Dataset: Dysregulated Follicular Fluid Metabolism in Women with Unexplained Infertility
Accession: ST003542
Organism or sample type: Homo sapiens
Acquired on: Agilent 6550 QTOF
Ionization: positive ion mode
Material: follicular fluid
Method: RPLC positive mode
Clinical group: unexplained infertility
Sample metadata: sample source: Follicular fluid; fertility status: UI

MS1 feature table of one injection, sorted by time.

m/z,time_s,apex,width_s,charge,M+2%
576.4071,520,7.0e3,29,1,-
509.3613,520,5.8e3,26,-,-
330.3341,520,5.1e3,26,-,-
526.3908,520,5.0e3,26,-,-
766.9852,520,2.8e3,26,-,-
251.0452,520,2.8e3,15,-,-
963.6348,520,2.5e3,23,-,-
436.2796,520,2.5e3,15,-,-
550.3242,520,1.8e3,18,-,-
290.2820,523,9.1e3,43,1,-
540.3450,523,6.2e3,53,-,-
603.4052,523,4.1e3,26,-,-
531.3397,523,3.8e3,26,-,-
554.4194,523,2.9e3,23,-,-
124.9992,523,2.6e3,43,-,-
451.3583,523,2.5e3,55,-,-
561.4014,523,1.6e3,43,-,-
616.4573,523,1.6e3,15,-,-
620.4333,528,6.0e3,30,1,-
553.3883,528,4.2e3,27,-,-
575.3740,528,2.7e3,19,-,-
949.6185,528,1.9e3,19,-,-
327.2936,528,1.4e3,22,-,-
551.3508,531,1.3e4,30,1,-
570.4161,531,6.7e3,22,1,-
598.4451,531,3.4e3,30,-,-
998.6533,531,2.9e3,39,-,-
507.8224,531,2.9e3,39,-,-
754.9842,531,2.4e3,34,1,-
599.4380,531,2.1e3,34,-,-
625.3869,531,2.0e3,19,-,-
288.6773,531,1.8e3,24,-,-
765.9812,531,1.5e3,40,-,-
762.9746,536,8.1e3,39,2,-
664.4599,536,6.5e3,30,1,-
614.4423,536,5.8e3,30,1,-
611.3507,536,4.9e3,22,-,-
556.4360,536,4.2e3,50,-,-
604.4353,536,3.9e3,59,-,-
600.4616,536,3.7e3,43,-,-
597.4142,536,3.7e3,30,-,-
647.4316,536,3.2e3,30,-,-
642.4708,536,2.8e3,31,-,-
619.3977,536,2.7e3,16,-,-
919.6676,536,2.3e3,19,-,-
669.4132,536,2.0e3,15,-,-
296.6664,536,2.0e3,24,-,-
269.2245,539,1.3e4,39,1,-
267.6455,539,8.9e3,46,2,-
481.3074,539,3.9e3,27,-,-
241.1790,539,2.9e3,46,-,-
613.4133,539,2.3e3,37,-,-
448.3482,539,2.1e3,41,-,-
686.4965,539,1.8e3,17,-,-
539.4112,539,1.7e3,40,-,-
466.4053,539,1.5e3,24,-,-
708.4863,543,5.5e3,31,1,-
658.4693,543,4.7e3,31,1,-
655.3773,543,3.9e3,25,-,-
171.1367,543,3.4e3,39,-,-
641.4401,543,3.1e3,23,-,-
644.4883,543,3.1e3,34,-,-
691.4572,543,2.6e3,28,-,-
584.4668,543,1.6e3,27,-,-
304.2983,547,1.2e4,108,1,-
438.2957,547,3.3e3,57,-,-
895.6677,547,3.0e3,25,-,-
699.4033,547,2.9e3,23,-,-
258.1085,547,2.6e3,55,-,-
755.4864,547,2.3e3,37,-,-
752.5130,549,3.7e3,40,-,-
735.4836,549,2.3e3,16,-,-
688.5148,549,2.2e3,33,-,-
605.4336,549,2.0e3,43,-,-
543.3845,549,1.7e3,13,-,-
313.2712,553,1.3e4,40,1,-
349.2716,553,6.4e3,36,1,-
775.9808,553,5.7e3,46,2,-
702.4953,553,3.3e3,23,-,-
921.6827,553,2.7e3,16,-,-
788.9902,553,2.7e3,15,-,-
685.4639,553,2.4e3,19,-,-
743.4291,553,1.8e3,19,-,-
732.5397,553,1.4e3,12,-,-
263.2353,556,1.2e4,40,1,-
528.3219,556,8.8e3,22,2,-
245.2248,556,7.0e3,38,-,-
353.3182,556,5.1e3,28,-,-
648.4615,556,4.4e3,52,1,-
280.6534,556,3.5e3,30,-,-
259.2404,556,2.7e3,15,-,-
746.5218,556,2.6e3,13,-,-
319.1919,556,2.6e3,18,-,-
614.4756,556,2.5e3,22,-,-
587.4104,556,2.3e3,18,-,-
326.3028,556,2.0e3,43,-,-
585.3384,556,2.0e3,15,-,-
240.2668,559,1.3e4,33,1,-
727.4549,559,1.2e4,25,1,-
282.2202,559,8.5e3,28,-,-
